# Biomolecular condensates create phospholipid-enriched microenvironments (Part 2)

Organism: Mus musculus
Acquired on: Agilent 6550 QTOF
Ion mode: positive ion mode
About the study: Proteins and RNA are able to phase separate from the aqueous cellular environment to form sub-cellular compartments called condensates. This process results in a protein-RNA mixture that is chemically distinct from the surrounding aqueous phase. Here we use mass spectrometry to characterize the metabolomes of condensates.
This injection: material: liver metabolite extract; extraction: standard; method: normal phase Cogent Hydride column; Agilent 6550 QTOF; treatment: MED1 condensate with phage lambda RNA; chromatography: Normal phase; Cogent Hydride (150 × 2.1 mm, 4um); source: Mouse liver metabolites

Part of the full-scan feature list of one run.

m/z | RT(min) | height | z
270.3 | 2.76 | 1.7e4 | -
325.3 | 2.77 | 3.2e4 | -
181.1 | 2.77 | 2.6e4 | -
223.2 | 2.77 | 2.5e4 | -
360.3 | 2.77 | 2.3e4 | -
259.2 | 2.77 | 2.1e4 | -
316.3 | 2.77 | 2.1e4 | -
383.3 | 2.77 | 1.9e4 | -
215.1 | 2.77 | 1.8e4 | -
301.2 | 2.79 | 3.5e4 | -
211.1 | 2.79 | 2.5e4 | -
260.2 | 2.79 | 2.4e4 | -
346.3 | 2.79 | 2.3e4 | -
344.3 | 2.79 | 2.2e4 | -
357.3 | 2.79 | 2.2e4 | -
273.2 | 2.79 | 2.2e4 | -
216.2 | 2.79 | 2.2e4 | -
144.1 | 2.79 | 2.1e4 | -
272.2 | 2.79 | 2.0e4 | -
109.1 | 2.79 | 2.0e4 | -
302.2 | 2.79 | 2.0e4 | -
232.2 | 2.79 | 1.9e4 | -
97.1 | 2.79 | 1.9e4 | -
402.3 | 2.79 | 1.7e4 | -
246.2 | 2.81 | 3.1e4 | -
229.1 | 2.81 | 3.0e4 | -
151.1 | 2.81 | 2.8e4 | -
287.2 | 2.81 | 2.7e4 | -
371.3 | 2.81 | 2.5e4 | -
199.2 | 2.81 | 2.4e4 | -
702.5 | 2.81 | 2.4e4 | -
167.1 | 2.81 | 2.3e4 | -
300.3 | 2.81 | 2.3e4 | -
353.3 | 2.81 | 2.2e4 | -
369.3 | 2.81 | 2.2e4 | -
286.2 | 2.81 | 2.2e4 | -
328.3 | 2.81 | 2.1e4 | -
332.2 | 2.81 | 2.1e4 | -
372.3 | 2.81 | 2.1e4 | -
637.3 | 2.81 | 2.1e4 | -
251.2 | 2.81 | 1.9e4 | -
185.1 | 2.81 | 1.8e4 | -
288.2 | 2.81 | 1.8e4 | -
367.3 | 2.81 | 1.6e4 | -
315.2 | 2.82 | 3.6e4 | -
432.2 | 2.82 | 2.6e4 | -
95.1 | 2.82 | 2.3e4 | -
197.1 | 2.82 | 2.0e4 | -
388.3 | 2.82 | 1.9e4 | -
225.2 | 2.82 | 1.8e4 | -
200.1 | 2.82 | 1.8e4 | -
169.1 | 2.82 | 1.7e4 | -
274.2 | 2.82 | 1.7e4 | -
199.2 | 2.84 | 2.4e4 | -
111.0 | 2.84 | 2.0e4 | -
199.1 | 2.86 | 2.8e4 | -
86.1 | 2.86 | 2.7e4 | -
342.2 | 2.86 | 2.2e4 | -
253.2 | 2.86 | 2.1e4 | -
183.1 | 2.86 | 1.8e4 | -
416.2 | 2.86 | 1.8e4 | -
276.2 | 2.87 | 2.6e4 | -
358.3 | 2.87 | 2.2e4 | -
239.2 | 2.87 | 2.0e4 | -
383.4 | 2.87 | 1.8e4 | -
356.3 | 2.87 | 1.8e4 | -
816.6 | 2.87 | 1.8e4 | -
125.1 | 2.89 | 2.4e4 | -
329.3 | 2.91 | 2.8e4 | -
325.3 | 2.91 | 2.3e4 | -
211.2 | 2.91 | 1.9e4 | -
339.3 | 2.91 | 1.7e4 | -
153.1 | 2.92 | 3.7e4 | -
338.3 | 2.94 | 2.8e4 | -
697.3 | 3.02 | 1.9e4 | -
333.1 | 3.06 | 3.0e4 | -
948.7 | 3.10 | 2.6e4 | -
746.6 | 3.12 | 2.2e4 | -
345.1 | 3.17 | 1.8e4 | -
315.3 | 3.20 | 2.8e4 | -
902.2 | 3.20 | 2.0e4 | -
860.7 | 3.25 | 2.0e4 | -
301.2 | 3.29 | 2.6e4 | -
287.2 | 3.29 | 2.1e4 | -
266.1 | 3.34 | 3.5e4 | -
558.1 | 3.37 | 2.2e4 | -
139.1 | 3.40 | 2.4e4 | -
246.2 | 3.50 | 1.7e4 | -
271.2 | 3.55 | 2.9e4 | -
250.1 | 3.68 | 2.4e4 | -
553.2 | 3.70 | 3.4e4 | -
256.2 | 3.73 | 2.9e4 | -
245.1 | 3.73 | 1.8e4 | -
906.2 | 3.75 | 3.7e4 | -
877.2 | 3.75 | 2.3e4 | -
603.3 | 3.80 | 3.4e4 | -
177.1 | 4.11 | 2.7e4 | -
161.1 | 4.11 | 2.6e4 | -
198.1 | 4.13 | 3.3e4 | -
191.0 | 4.16 | 2.9e4 | -
654.3 | 4.21 | 2.5e4 | -
283.2 | 4.46 | 3.3e4 | -
152.1 | 4.56 | 3.6e4 | -
269.2 | 4.59 | 2.4e4 | -
241.2 | 4.61 | 2.6e4 | -
255.2 | 4.64 | 2.6e4 | -
227.2 | 4.74 | 2.8e4 | -
269.2 | 4.78 | 3.1e4 | -
255.2 | 4.79 | 2.8e4 | -
609.1 | 4.81 | 2.3e4 | -
415.2 | 4.83 | 3.8e4 | -
213.2 | 4.83 | 2.3e4 | -
353.2 | 4.84 | 2.3e4 | -
297.2 | 4.84 | 2.2e4 | -
241.2 | 4.86 | 3.1e4 | -
269.2 | 4.88 | 3.2e4 | -
285.2 | 4.89 | 2.3e4 | -
901.2 | 4.94 | 3.4e4 | -
61.0 | 4.94 | 3.1e4 | -
790.5 | 4.96 | 2.2e4 | -
931.2 | 5.01 | 2.7e4 | -
333.1 | 5.04 | 3.2e4 | -
766.5 | 5.09 | 3.4e4 | -
765.5 | 5.11 | 3.3e4 | -
925.2 | 5.19 | 2.9e4 | -
862.2 | 5.29 | 2.5e4 | -
740.5 | 5.44 | 2.5e4 | -
638.1 | 5.49 | 3.0e4 | -
333.1 | 5.49 | 3.0e4 | -
901.2 | 5.50 | 2.3e4 | -
790.5 | 6.26 | 3.3e4 | -
768.6 | 6.30 | 3.5e4 | -
418.2 | 6.68 | 3.2e4 | -
1335.3 | 6.70 | 3.9e4 | -
501.1 | 6.70 | 3.7e4 | -
918.2 | 6.70 | 3.6e4 | -
1043.2 | 6.70 | 3.6e4 | -
59.1 | 6.86 | 2.4e4 | -
476.3 | 7.03 | 3.2e4 | -
418.2 | 7.08 | 3.2e4 | -
284.1 | 7.11 | 3.6e4 | -
59.1 | 7.34 | 2.6e4 | -
59.1 | 7.72 | 2.6e4 | -
901.2 | 8.25 | 2.5e4 | -
372.1 | 8.50 | 3.0e4 | -
144.1 | 8.50 | 2.5e4 | -
173.1 | 8.53 | 2.2e4 | -
786.2 | 8.58 | 2.0e4 | -
546.3 | 8.61 | 3.0e4 | -
360.2 | 8.61 | 2.7e4 | -
374.3 | 8.61 | 2.7e4 | -
388.3 | 8.61 | 2.6e4 | -
382.1 | 8.61 | 2.5e4 | -
402.3 | 8.61 | 2.4e4 | -
390.2 | 8.61 | 2.4e4 | -
430.3 | 8.61 | 2.2e4 | -
391.3 | 8.61 | 2.1e4 | -
145.1 | 8.61 | 2.0e4 | -
430.4 | 8.61 | 2.0e4 | -
416.3 | 8.63 | 2.3e4 | -
444.4 | 8.63 | 2.2e4 | -
444.3 | 8.63 | 2.0e4 | -
358.3 | 8.63 | 1.8e4 | -
856.6 | 8.75 | 1.9e4 | -
828.6 | 8.79 | 2.9e4 | 1
382.1 | 8.79 | 2.7e4 | -
192.1 | 8.79 | 2.6e4 | -
371.3 | 8.79 | 2.5e4 | -
402.3 | 8.79 | 2.2e4 | -
388.3 | 8.79 | 2.0e4 | -
390.2 | 8.79 | 2.0e4 | -
430.4 | 8.79 | 1.7e4 | -
386.3 | 8.79 | 1.5e4 | -
416.3 | 8.79 | 1.5e4 | -
358.3 | 8.79 | 1.4e4 | -
418.3 | 8.79 | 1.4e4 | -
458.4 | 8.79 | 1.4e4 | -
400.3 | 8.79 | 1.4e4 | -
428.3 | 8.79 | 1.3e4 | -
344.2 | 8.79 | 1.3e4 | -
322.1 | 8.81 | 2.4e4 | -
360.2 | 8.81 | 2.1e4 | -
374.3 | 8.81 | 2.1e4 | -
145.1 | 8.81 | 1.9e4 | -
416.3 | 8.81 | 1.8e4 | -
444.3 | 8.81 | 1.7e4 | -
400.3 | 8.81 | 1.5e4 | -
227.2 | 8.81 | 1.5e4 | -
402.3 | 8.81 | 1.5e4 | -
458.3 | 8.81 | 1.4e4 | -
404.3 | 8.81 | 1.4e4 | -
472.4 | 8.81 | 1.4e4 | -
858.6 | 8.81 | 1.2e4 | -
908.5 | 8.83 | 2.8e4 | 1
430.3 | 8.83 | 1.8e4 | -
372.3 | 8.83 | 1.6e4 | -
313.2 | 8.83 | 9.9e3 | -
820.6 | 8.85 | 2.9e4 | 1
818.6 | 8.86 | 1.3e4 | -
766.6 | 8.86 | 6.8e3 | -
